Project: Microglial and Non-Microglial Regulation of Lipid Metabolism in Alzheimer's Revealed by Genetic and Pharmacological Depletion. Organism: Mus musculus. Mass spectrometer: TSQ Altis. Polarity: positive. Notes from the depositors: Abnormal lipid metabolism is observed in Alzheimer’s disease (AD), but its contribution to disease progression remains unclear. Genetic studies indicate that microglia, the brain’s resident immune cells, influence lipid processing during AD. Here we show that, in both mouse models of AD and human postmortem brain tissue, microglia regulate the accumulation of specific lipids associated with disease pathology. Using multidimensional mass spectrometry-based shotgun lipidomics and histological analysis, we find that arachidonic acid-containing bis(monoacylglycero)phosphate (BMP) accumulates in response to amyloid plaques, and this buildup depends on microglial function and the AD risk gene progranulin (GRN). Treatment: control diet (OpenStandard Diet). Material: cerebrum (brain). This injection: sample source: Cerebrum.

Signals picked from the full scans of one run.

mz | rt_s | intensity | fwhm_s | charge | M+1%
748.8 | 88 | 7.2e5 | 10 | - | -
830.4 | 88 | 5.6e5 | 8 | - | -
717.1 | 88 | 3.2e5 | 8 | - | -
861.3 | 88 | 2.7e5 | 16 | - | -
885.9 | 88 | 2.6e5 | 40 | - | -
911.1 | 88 | 2.5e5 | 12 | - | -
902.8 | 88 | 2.4e5 | 13 | - | -
873.9 | 88 | 2.4e5 | 19 | - | -
979.2 | 88 | 2.4e5 | 15 | - | -
973.7 | 88 | 2.4e5 | 30 | - | -
985.3 | 88 | 2.2e5 | 38 | - | -
666.8 | 88 | 2.0e5 | 10 | - | -
967.0 | 88 | 2.0e5 | 16 | - | -
947.4 | 88 | 2.0e5 | 6 | - | -
957.2 | 88 | 2.0e5 | 10 | - | -
658.0 | 88 | 1.7e5 | 10 | - | -
634.9 | 88 | 1.7e5 | 5 | - | -
639.9 | 88 | 1.7e5 | 6 | - | -
983.5 | 88 | 1.4e5 | 7 | - | -
896.1 | 89 | 3.5e5 | 4 | - | -
976.9 | 89 | 2.5e5 | 7 | - | -
921.2 | 89 | 2.1e5 | 17 | - | -
987.4 | 89 | 1.9e5 | 25 | - | -
607.0 | 89 | 1.6e5 | 10 | - | -
974.3 | 90 | 2.3e5 | 18 | 1 | 85
910.7 | 90 | 2.1e5 | 22 | - | -
942.1 | 90 | 1.9e5 | 9 | - | -
975.5 | 91 | 2.3e5 | 34 | - | -
925.9 | 91 | 2.3e5 | 12 | - | -
959.5 | 91 | 2.1e5 | 32 | - | -
897.8 | 91 | 3.1e5 | 37 | - | -
884.2 | 91 | 3.0e5 | 9 | - | -
903.5 | 91 | 2.7e5 | 25 | - | -
987.1 | 91 | 2.2e5 | 17 | - | -
950.0 | 91 | 2.2e5 | 14 | - | -
959.0 | 91 | 2.1e5 | 19 | - | -
948.2 | 91 | 2.1e5 | 14 | - | -
824.2 | 92 | 3.7e5 | 4 | - | -
973.3 | 92 | 2.4e5 | 12 | - | -
901.2 | 92 | 1.9e5 | 9 | - | -
644.9 | 92 | 1.9e5 | 21 | - | -
996.8 | 93 | 2.4e5 | 13 | 1 | 93
918.7 | 93 | 2.3e5 | 14 | - | -
966.2 | 93 | 2.0e5 | 14 | - | -
995.9 | 93 | 1.8e5 | 32 | - | -
909.2 | 93 | 1.7e5 | 5 | - | -
618.3 | 93 | 1.6e5 | 37 | - | -
715.2 | 94 | 2.0e5 | 6 | - | -
604.2 | 94 | 1.9e5 | 6 | - | -
977.1 | 94 | 1.7e5 | 10 | - | -
614.8 | 94 | 1.6e5 | 6 | - | -
648.4 | 94 | 1.6e5 | 12 | - | -
728.2 | 95 | 2.7e5 | 8 | - | -
689.6 | 95 | 2.7e5 | 15 | - | -
970.9 | 95 | 2.7e5 | 10 | - | -
878.2 | 95 | 2.3e5 | 17 | - | -
977.9 | 95 | 1.9e5 | 7 | - | -
677.4 | 95 | 2.5e5 | 38 | - | -
943.3 | 95 | 2.3e5 | 9 | - | -
852.1 | 95 | 2.2e5 | 4 | - | -
870.2 | 95 | 1.7e5 | 4 | - | -
716.7 | 96 | 3.2e5 | 14 | - | -
862.1 | 96 | 2.2e5 | 10 | - | -
908.5 | 96 | 2.2e5 | 30 | - | -
613.5 | 96 | 2.0e5 | 23 | - | -
961.7 | 96 | 1.6e5 | 6 | - | -
845.0 | 97 | 3.0e5 | 7 | - | -
669.4 | 97 | 2.9e5 | 28 | - | -
993.4 | 97 | 2.0e5 | 10 | - | -
982.4 | 97 | 1.8e5 | 11 | - | -
750.8 | 98 | 8.2e5 | 14 | - | -
868.8 | 98 | 2.0e5 | 10 | - | -
988.9 | 98 | 1.9e5 | 26 | - | -
925.1 | 98 | 1.8e5 | 10 | - | -
636.9 | 98 | 1.6e5 | 6 | - | -
650.2 | 98 | 1.3e5 | 15 | - | -
931.8 | 99 | 2.1e5 | 34 | - | -
909.0 | 99 | 2.1e5 | 5 | - | -
613.1 | 99 | 1.6e5 | 4 | - | -
996.3 | 99 | 1.6e5 | 6 | - | -
702.8 | 99 | 1.6e5 | 5 | - | -
636.1 | 99 | 1.4e5 | 18 | - | -
665.9 | 99 | 1.3e5 | 8 | - | -
989.9 | 100 | 2.2e5 | 50 | - | -
864.0 | 100 | 1.7e5 | 10 | - | -
611.0 | 100 | 1.5e5 | 42 | - | -
625.9 | 100 | 1.5e5 | 10 | - | -
606.1 | 100 | 1.4e5 | 11 | - | -
957.2 | 100 | 1.4e5 | 9 | - | -
961.0 | 101 | 2.5e5 | 18 | - | -
904.2 | 101 | 2.1e5 | 8 | - | -
600.7 | 101 | 2.0e5 | 4 | - | -
638.9 | 101 | 1.7e5 | 8 | - | -
613.9 | 101 | 1.1e5 | 18 | - | -
657.1 | 102 | 1.6e5 | 19 | - | -
663.7 | 102 | 1.6e5 | 7 | - | -
868.0 | 102 | 1.4e5 | 10 | - | -
691.6 | 103 | 3.1e5 | 15 | - | -
859.8 | 103 | 2.6e5 | 10 | - | -
929.1 | 103 | 2.3e5 | 24 | - | -
866.2 | 103 | 1.5e5 | 6 | - | -
972.8 | 104 | 2.8e5 | 38 | - | -
942.6 | 104 | 2.5e5 | 48 | - | -
608.8 | 104 | 1.1e5 | 5 | - | -
905.5 | 105 | 2.4e5 | 17 | - | -
945.7 | 105 | 2.4e5 | 22 | - | -
992.4 | 105 | 2.0e5 | 14 | - | -
879.3 | 105 | 1.5e5 | 6 | - | -
881.7 | 106 | 2.5e5 | 42 | - | -
923.1 | 106 | 2.0e5 | 37 | - | -
915.5 | 107 | 2.4e5 | 6 | - | -
967.3 | 107 | 2.4e5 | 19 | - | -
689.9 | 107 | 2.3e5 | 16 | - | -
901.4 | 107 | 2.1e5 | 9 | - | -
887.2 | 107 | 1.4e5 | 6 | - | -
891.4 | 107 | 2.6e5 | 12 | - | -
941.0 | 107 | 2.2e5 | 10 | - | -
672.2 | 107 | 2.2e5 | 18 | - | -
919.1 | 107 | 2.1e5 | 8 | - | -
961.5 | 107 | 1.9e5 | 6 | - | -
670.2 | 107 | 1.9e5 | 11 | - | -
659.2 | 107 | 1.6e5 | 11 | - | -
610.5 | 107 | 1.3e5 | 17 | - | -
927.1 | 108 | 2.1e5 | 6 | - | -
922.8 | 108 | 1.9e5 | 14 | - | -
644.9 | 108 | 1.6e5 | 5 | - | -
628.6 | 108 | 1.5e5 | 3 | - | -
715.1 | 108 | 1.4e5 | 12 | - | -
656.7 | 108 | 1.1e5 | 9 | - | -
889.3 | 109 | 1.7e5 | 6 | - | -
684.9 | 109 | 1.6e5 | 14 | - | -
665.6 | 109 | 1.2e5 | 9 | - | -
995.5 | 110 | 2.1e5 | 22 | - | -
925.9 | 110 | 1.9e5 | 10 | - | -
958.1 | 110 | 1.8e5 | 10 | - | -
620.6 | 110 | 1.2e5 | 9 | - | -
749.7 | 111 | 7.8e5 | 2 | - | -
914.2 | 111 | 2.8e5 | 10 | - | -
876.8 | 111 | 2.7e5 | 19 | - | -
882.6 | 111 | 2.7e5 | 16 | - | -
720.4 | 111 | 2.5e5 | 7 | - | -
633.9 | 111 | 1.8e5 | 16 | - | -
908.3 | 111 | 1.8e5 | 6 | - | -
870.0 | 111 | 1.8e5 | 6 | - | -
826.9 | 111 | 3.4e5 | 5 | - | -
932.1 | 111 | 2.2e5 | 11 | 1 | 88
931.2 | 111 | 1.9e5 | 13 | - | -
890.8 | 111 | 1.9e5 | 7 | - | -
938.9 | 111 | 1.7e5 | 10 | - | -
826.1 | 112 | 3.1e5 | 7 | - | -
852.1 | 112 | 2.2e5 | 7 | - | -
822.4 | 113 | 5.3e5 | 6 | - | -
944.2 | 113 | 2.2e5 | 27 | - | -
637.0 | 113 | 1.5e5 | 9 | - | -
921.3 | 114 | 2.4e5 | 7 | - | -
668.0 | 114 | 1.6e5 | 6 | - | -
609.7 | 114 | 1.6e5 | 20 | - | -
911.8 | 115 | 2.4e5 | 20 | - | -
722.9 | 115 | 8.7e5 | 7 | - | -
853.8 | 115 | 3.1e5 | 6 | - | -
